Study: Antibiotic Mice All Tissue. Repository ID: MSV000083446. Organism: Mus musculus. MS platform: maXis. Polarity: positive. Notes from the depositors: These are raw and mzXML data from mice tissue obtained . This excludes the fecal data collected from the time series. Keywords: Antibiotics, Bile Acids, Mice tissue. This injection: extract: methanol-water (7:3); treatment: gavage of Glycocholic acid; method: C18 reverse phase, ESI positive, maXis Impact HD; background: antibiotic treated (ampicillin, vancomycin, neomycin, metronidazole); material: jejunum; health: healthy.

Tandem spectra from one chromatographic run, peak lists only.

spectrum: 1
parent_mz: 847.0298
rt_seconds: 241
mass_to_charge: [126.0256,146.1646,147.1687,462.2803,480.2784,481.2838,482.2869,498.2927,499.3038,500.2947,516.2998,661.4559,662.4599,663.4601]
y: [11,100,8,10,72,24,8,25,9,7,19,25,17,8]

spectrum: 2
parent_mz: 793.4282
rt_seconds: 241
mass_to_charge: [126.0226,244.1306,279.1640,337.2626,462.2703,463.2499,480.2779,481.2801,482.2839,483.2862,498.2816,500.2081,550.3035,790.4292]
y: [9,9,10,16,45,10,100,17,14,13,25,9,10,11]

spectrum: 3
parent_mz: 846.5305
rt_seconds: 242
mass_to_charge: [146.1661,147.1688,462.2681,480.2808,481.2863,482.2858,498.2891,516.2867,516.3181,517.2947,661.4589,662.4637]
y: [100,7,10,71,28,7,20,7,6,7,24,8]

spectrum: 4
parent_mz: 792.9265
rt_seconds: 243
mass_to_charge: [213.1252,280.1485,338.2606,344.1634,430.2161,462.2658,463.2644,480.2816,481.2780,482.2767,498.2761,516.2918,538.2795,558.3649]
y: [10,8,8,9,7,26,14,100,14,14,20,10,10,8]

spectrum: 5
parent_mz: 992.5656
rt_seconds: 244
mass_to_charge: [438.2370,439.2443,440.2375,441.2391,450.2600,462.2699,477.2652,480.2788,481.2881,482.2788,498.2802,499.2803,516.3043,980.1319]
y: [100,48,8,8,7,12,10,71,24,7,23,8,11,8]

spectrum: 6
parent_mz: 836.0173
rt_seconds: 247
mass_to_charge: [126.0240,337.2477,462.2733,480.2793,481.2364,481.2759,482.2755,498.2908,499.2966,516.3057,640.4437,641.4461,642.4437,644.3804]
y: [8,10,29,100,8,28,10,32,13,13,71,31,8,9]

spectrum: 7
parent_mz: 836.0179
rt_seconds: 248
mass_to_charge: [244.1375,247.1179,355.2610,462.2626,463.2677,480.2802,481.2784,482.2838,498.2325,498.2875,517.3074,640.4380,641.4562,642.4335]
y: [7,8,12,40,13,100,23,11,10,30,8,68,35,9]

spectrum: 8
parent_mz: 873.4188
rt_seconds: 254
mass_to_charge: [190.0508,256.1634,373.2428,388.0976,473.1862,480.2758,486.2526,501.1848,502.1880,572.2208,573.2260,643.2612,644.2597,756.3261]
y: [11,13,21,53,31,28,14,61,13,100,27,75,39,13]

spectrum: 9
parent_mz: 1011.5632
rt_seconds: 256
mass_to_charge: [460.2472,462.2632,464.2802,465.2823,478.2581,479.2603,480.2744,481.2769,496.2691,497.2720,498.2838,499.2863,514.2798,516.2954]
y: [24,62,61,15,50,15,69,16,100,25,76,15,34,25]

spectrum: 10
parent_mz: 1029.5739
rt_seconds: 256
mass_to_charge: [460.2509,462.2671,463.2696,464.2767,478.2635,480.2777,481.2815,496.2740,497.2775,498.2891,499.2911,514.2834,516.2997,517.3060]
y: [16,100,27,9,28,93,28,59,14,94,22,28,47,11]

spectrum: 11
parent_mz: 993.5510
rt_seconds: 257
mass_to_charge: [460.2575,462.2712,463.2734,464.2847,465.2868,477.2674,478.2652,479.2689,480.2761,481.2813,496.2750,497.2769,498.2903,499.2829]
y: [11,53,19,67,19,17,30,10,59,17,100,27,61,13]

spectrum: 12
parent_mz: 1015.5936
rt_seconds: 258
mass_to_charge: [337.2515,462.2676,463.2710,464.2747,478.2674,480.2783,481.2820,482.2861,496.2728,498.2890,499.2924,500.2915,516.2996,517.3016]
y: [9,100,28,13,4,67,21,5,4,57,16,4,27,9]

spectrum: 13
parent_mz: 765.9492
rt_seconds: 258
mass_to_charge: [337.2509,462.2662,463.2709,464.2784,465.2833,480.2756,481.2829,482.2802,498.2890,499.2899,500.2928,516.2998,517.3036]
y: [12,100,29,14,5,60,17,7,57,19,8,32,13]

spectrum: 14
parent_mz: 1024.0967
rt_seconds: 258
mass_to_charge: [462.2659,480.2812,481.2784,482.2938,498.2895,499.2958,500.3004,516.3016,517.3016,518.3005,1015.6028,1016.5955,1017.5989,1018.5938]
y: [50,42,15,10,100,32,12,91,37,8,42,18,11,7]

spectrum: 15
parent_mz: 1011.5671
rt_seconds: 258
mass_to_charge: [337.2521,338.2530,462.2650,463.2738,464.2771,477.2625,480.2781,481.2798,498.2867,499.2897,516.2964,517.2991]
y: [17,5,100,15,4,8,76,11,50,12,24,5]

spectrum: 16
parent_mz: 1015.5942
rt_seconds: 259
mass_to_charge: [263.1386,337.2527,462.2679,463.2718,464.2791,477.2710,478.2732,480.2740,481.2821,482.2722,498.2900,499.2870,516.2986,517.2975]
y: [11,17,100,27,11,13,10,61,17,9,57,22,31,12]

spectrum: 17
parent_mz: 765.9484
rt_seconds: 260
mass_to_charge: [229.1580,230.1585,337.2567,338.2581,462.2064,462.2620,463.2694,464.2777,480.2780,481.2845,498.2887,499.2884,516.3055,517.3007]
y: [10,9,20,10,14,100,47,14,44,18,30,21,14,15]

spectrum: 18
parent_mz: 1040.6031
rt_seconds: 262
mass_to_charge: [462.2673,480.2823,481.2795,498.2881,499.2919,501.2936,516.2967,517.3087,524.2407,538.2940,1031.5927,1032.5901,1033.5806,1035.6039]
y: [37,42,17,40,36,15,51,18,13,21,100,60,35,14]

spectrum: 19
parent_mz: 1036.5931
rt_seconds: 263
mass_to_charge: [462.2648,463.2678,464.2656,480.2747,481.2787,482.2773,498.2859,499.2888,500.2870,516.2947,517.2997,518.2958,1032.5925,1033.5894]
y: [100,66,30,85,60,24,88,62,29,45,34,16,26,23]

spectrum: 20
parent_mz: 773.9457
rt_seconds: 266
mass_to_charge: [337.2516,462.2654,463.2686,464.2680,480.2761,481.2792,482.2768,498.2860,499.2895,500.2869,516.2969,517.3002]
y: [8,100,32,8,69,21,6,67,20,6,36,12]

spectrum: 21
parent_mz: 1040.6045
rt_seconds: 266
mass_to_charge: [462.2733,480.2724,498.2862,499.2854,500.2864,516.2995,517.3032,518.3024,533.3242,538.2737,1031.5981,1032.6053,1033.5902,1034.5869]
y: [25,29,47,10,14,44,16,11,17,26,100,56,13,12]

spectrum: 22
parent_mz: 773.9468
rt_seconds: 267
mass_to_charge: [337.2513,462.2662,463.2696,464.2681,480.2767,481.2804,482.2796,498.2873,499.2914,500.2891,516.2982,517.3019]
y: [8,100,28,8,67,21,5,65,17,6,34,10]

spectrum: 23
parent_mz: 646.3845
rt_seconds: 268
mass_to_charge: [173.1273,183.1496,215.1373,216.1404,217.1499,227.1723,264.1390,286.1736,340.2595,383.1964,462.2704,472.2377,480.2748,498.2940]
y: [7,10,100,19,10,34,10,22,8,7,20,7,13,9]

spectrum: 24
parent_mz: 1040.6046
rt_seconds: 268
mass_to_charge: [462.2639,463.2624,480.2755,481.2798,498.2898,502.2873,516.2995,517.3069,533.3233,538.2807,1031.5817,1032.5881,1033.5883,1034.6128]
y: [32,26,17,26,37,11,53,14,16,30,100,59,23,11]

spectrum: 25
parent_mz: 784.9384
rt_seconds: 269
mass_to_charge: [337.2553,462.2696,463.2674,480.2797,481.2829,482.2817,498.2872,499.2863,516.2985,517.3059,520.2781,538.2805,539.2776,540.2759]
y: [7,62,28,50,14,6,50,11,22,9,8,100,21,7]

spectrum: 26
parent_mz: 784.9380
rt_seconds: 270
mass_to_charge: [337.2512,462.2656,463.2709,464.2646,480.2743,481.2840,498.2869,499.3010,516.2969,520.2743,521.2753,538.2817,539.2867,540.2772]
y: [12,100,19,8,49,18,40,19,26,11,8,100,32,13]

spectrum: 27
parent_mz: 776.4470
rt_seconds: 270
mass_to_charge: [337.2521,462.2660,463.2698,464.2666,480.2766,481.2785,482.2774,498.2872,499.2913,500.2882,516.2974,517.3016]
y: [10,100,29,10,71,21,6,64,21,7,34,12]

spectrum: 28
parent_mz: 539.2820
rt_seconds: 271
mass_to_charge: [148.0035,149.9954,197.1330,229.1535,359.2314,395.2571,413.2650,414.2719,462.2595,484.2549,485.2548,502.2586,503.2533,503.2826]
y: [100,10,9,9,14,23,49,11,13,35,12,26,10,9]

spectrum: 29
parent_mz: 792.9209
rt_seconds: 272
mass_to_charge: [229.1550,319.2458,337.2480,338.2549,462.2671,463.2737,464.2752,480.2732,481.2840,498.2823,499.3037,516.3000,538.2803,554.2567]
y: [5,5,9,9,100,26,5,36,17,30,16,22,19,8]

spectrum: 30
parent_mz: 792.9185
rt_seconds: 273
mass_to_charge: [203.1030,337.2528,344.1810,462.2697,463.2684,464.2729,480.2817,481.2813,482.3050,498.2908,499.2902,516.3089,538.2798,554.2377]
y: [6,12,7,100,31,10,53,13,8,57,15,17,13,9]

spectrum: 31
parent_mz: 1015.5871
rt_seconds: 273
mass_to_charge: [229.1502,462.2651,463.2686,464.2669,480.2210,480.2799,481.2774,482.2708,498.2833,499.2918,516.2943,517.2966,538.2901,1013.5721]
y: [5,100,36,16,7,81,18,6,61,16,21,10,7,7]

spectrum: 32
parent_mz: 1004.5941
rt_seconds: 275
mass_to_charge: [229.1558,261.1605,337.2499,374.2434,375.2497,460.2876,462.2665,463.2726,480.2796,489.3101,490.3109,491.3102,498.2972,538.2791]
y: [29,18,6,71,18,11,65,9,21,100,31,7,19,10]

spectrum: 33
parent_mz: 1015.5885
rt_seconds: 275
mass_to_charge: [337.2509,462.2656,463.2688,464.2732,480.2762,481.2831,482.2709,489.3083,498.2882,499.2847,500.2885,516.3022,517.3085,586.3179]
y: [14,100,26,6,59,19,8,11,60,19,5,28,10,5]

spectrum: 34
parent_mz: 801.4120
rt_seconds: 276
mass_to_charge: [207.0632,244.1385,270.1796,337.2047,337.2531,429.2377,462.2653,463.2695,480.2776,481.2793,489.2621,498.2894,516.2978,538.2761]
y: [10,7,8,10,21,9,100,19,46,21,7,23,23,9]

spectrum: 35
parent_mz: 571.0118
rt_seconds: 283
mass_to_charge: [86.0956,120.0800,129.1030,130.1015,143.1172,187.1416,215.1368,217.1379,221.1269,245.1335,249.1244,317.1680,444.2545,500.2766]
y: [35,25,20,16,17,20,16,21,100,25,44,14,13,15]

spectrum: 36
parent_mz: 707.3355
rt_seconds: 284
mass_to_charge: [126.0221,130.0641,162.0522,190.0499,208.0598,209.0592,337.2538,462.2601,463.2690,480.2798,481.2805,613.3541,687.3300,705.3376]
y: [4,5,4,10,100,12,4,9,5,11,10,4,6,6]

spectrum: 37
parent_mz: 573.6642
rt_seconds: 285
mass_to_charge: [86.0977,143.1158,175.1201,187.1446,197.1334,201.1202,215.1365,221.1291,229.1566,249.1216,250.1223,254.1475,316.1694,572.0397]
y: [30,17,17,43,19,18,17,100,16,28,17,22,18,16]

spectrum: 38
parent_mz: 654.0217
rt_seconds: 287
mass_to_charge: [86.0971,142.1221,169.1361,177.0557,187.1426,215.1378,216.1440,217.1332,229.1583,245.1296,260.1958,340.1855,486.2992,487.2670]
y: [16,19,12,13,85,100,18,22,16,12,18,14,26,12]

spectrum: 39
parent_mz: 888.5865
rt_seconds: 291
mass_to_charge: [395.2928,502.2972,503.3015,504.3108,520.3100,521.3121,522.3226,538.3178,556.3367]
y: [5,26,8,8,100,30,20,5,8]

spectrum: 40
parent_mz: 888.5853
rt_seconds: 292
mass_to_charge: [126.0242,187.0717,192.0686,229.1499,480.2722,502.2947,503.2931,504.3160,505.3234,520.3079,521.3099,522.3251,523.3227,554.2479]
y: [7,8,7,12,9,39,11,28,9,65,26,100,31,8]

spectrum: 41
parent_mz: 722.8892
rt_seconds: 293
mass_to_charge: [86.0964,120.0766,129.1055,169.0961,187.0701,254.1481,260.1977,272.1584,282.1462,300.1535,375.2262,573.3094,573.8153,722.8899]
y: [21,9,16,11,80,42,17,54,12,100,9,20,21,11]

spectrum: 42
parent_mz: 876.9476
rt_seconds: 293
mass_to_charge: [173.1197,177.0522,229.1507,291.1322,292.1374,374.2060,401.1653,417.1589,439.1888,445.2482,593.1949,681.2776,857.3442,858.3479]
y: [10,33,10,100,17,18,13,16,17,13,10,11,24,19]

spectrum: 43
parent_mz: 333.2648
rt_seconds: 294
mass_to_charge: [106.0751,116.0219,141.0725,154.0636,161.0239,166.0620,177.1642,182.0516,182.0669,194.0547,228.0465,229.0518,230.0521,315.0525]
y: [8,8,9,8,8,11,8,11,16,9,100,19,8,15]

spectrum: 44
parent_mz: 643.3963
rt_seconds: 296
mass_to_charge: [136.0798,199.1815,203.1047,215.1396,227.1758,326.2440,327.2511,407.2415,408.2617,430.2898,431.3023,466.3133,467.3193,507.0814]
y: [8,27,8,18,100,15,8,16,9,13,8,78,11,8]

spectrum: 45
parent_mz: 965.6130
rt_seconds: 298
mass_to_charge: [337.2512,412.2841,413.2867,430.2941,431.2968,448.3041,449.3079,464.2808,465.2855,466.3148,467.3193,468.3219,482.2914,965.6133]
y: [8,78,23,96,28,54,17,19,6,100,28,4,8,6]

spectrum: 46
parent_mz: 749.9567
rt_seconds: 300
mass_to_charge: [464.2817,465.2879,466.2855,482.2964,483.2976,484.2923,500.3025]
y: [100,27,11,29,9,4,7]

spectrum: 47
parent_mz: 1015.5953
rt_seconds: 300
mass_to_charge: [462.2690,463.2725,464.2859,465.2842,466.2737,480.2796,481.2776,482.2943,483.3022,498.2873,499.2977,500.3071,516.2941,522.2847]
y: [35,11,100,33,8,27,12,36,13,34,8,10,10,13]

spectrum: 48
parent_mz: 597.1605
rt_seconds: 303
mass_to_charge: [110.0717,120.0818,133.0231,137.0602,138.0635,159.0974,241.0537,315.0880,316.0895,329.0690,462.0980,463.1017,518.2050,536.2139]
y: [10,13,10,30,12,10,12,36,13,15,100,26,10,11]

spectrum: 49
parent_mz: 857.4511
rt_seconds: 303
mass_to_charge: [204.0976,205.0970,243.1347,315.1343,333.1383,357.2481,385.2415,446.2264,464.2750,488.2904,498.2710,516.2882,517.2919,816.4044]
y: [100,14,19,15,41,13,35,33,12,17,15,90,18,24]

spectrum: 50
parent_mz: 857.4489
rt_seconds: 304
mass_to_charge: [133.0627,204.0990,243.1325,272.1588,314.1681,333.1413,385.2453,417.2119,446.2250,488.2924,498.2640,516.2877,517.2889,816.4219]
y: [26,93,16,18,13,43,45,14,34,16,13,100,31,13]

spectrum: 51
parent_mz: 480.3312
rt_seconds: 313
mass_to_charge: [93.0690,95.0835,110.0679,120.0808,121.1037,126.0237,135.1198,136.0784,147.1180,166.0860,177.1324,200.1532,201.1192,274.1064]
y: [7,9,8,100,12,12,11,10,10,42,8,7,8,7]

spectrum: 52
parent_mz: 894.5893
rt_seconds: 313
mass_to_charge: [86.0986,136.0769,155.0820,177.0486,229.1173,258.1630,263.1345,361.2853,362.2977,365.3198,379.2510,379.2934,380.2974,505.3025]
y: [11,12,8,8,12,8,8,48,15,9,13,100,26,9]

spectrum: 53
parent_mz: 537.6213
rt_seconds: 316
mass_to_charge: [86.0974,126.0255,136.0769,148.0031,175.1182,201.1235,202.1251,217.0835,229.1233,380.1526,395.2545,405.2077,518.2909,519.3008]
y: [16,12,37,21,11,100,21,11,14,13,8,8,13,9]

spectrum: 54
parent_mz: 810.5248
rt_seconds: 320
mass_to_charge: [159.0857,201.1208,205.0752,209.0788,221.0786,229.1194,244.1281,337.2571,345.1598,462.2791,465.2945,496.2817,497.2818,498.2763]
y: [8,10,7,7,7,11,9,7,8,12,7,100,31,10]

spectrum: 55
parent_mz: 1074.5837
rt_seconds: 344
mass_to_charge: [217.1228,233.1387,244.1274,245.1286,263.1383,357.2184,358.2115,400.2264,569.3325,577.2961,716.3887,831.4714,832.4703,959.5204]
y: [9,7,100,39,7,12,7,6,9,6,11,10,12,7]

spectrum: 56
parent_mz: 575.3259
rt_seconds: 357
mass_to_charge: [129.0987,159.0906,159.1024,184.0802,201.0856,206.0994,229.1554,271.1777,272.1852,299.1750,300.1816,319.1852,347.1789,412.2592]
y: [8,9,9,10,8,13,21,100,15,44,9,25,11,14]

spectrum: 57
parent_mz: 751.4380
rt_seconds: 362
mass_to_charge: [110.0759,120.0789,129.0995,173.1261,236.1673,309.0700,337.2237,339.0550,355.3200,393.2635,437.1923,438.1944,439.1972,455.1060]
y: [8,5,6,6,5,6,12,5,5,5,100,22,5,5]

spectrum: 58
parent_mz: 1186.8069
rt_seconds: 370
mass_to_charge: [263.2383,335.2587,336.2593,355.2866,452.2702,506.3262,507.2747,507.3266,508.3279,512.3398,518.3209,540.3038,541.3143,542.3284]
y: [25,44,24,21,14,18,14,15,11,15,14,100,19,15]

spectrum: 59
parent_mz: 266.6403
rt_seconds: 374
mass_to_charge: [104.1051,112.9916,125.0030,131.0011,136.9295,162.9461,172.9522,184.0729,192.9573,198.9680,210.9660,214.9633,216.9823,228.9800]
y: [19,16,19,11,28,11,24,100,9,14,11,7,20,14]

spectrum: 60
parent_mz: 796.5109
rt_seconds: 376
mass_to_charge: [104.1064,105.1168,107.0853,166.0876,337.2751,338.2783,397.2526,457.2366,458.2487,494.3151,516.3082,517.3129,518.3134,519.3253]
y: [27,7,7,6,32,10,8,48,20,9,100,43,7,6]
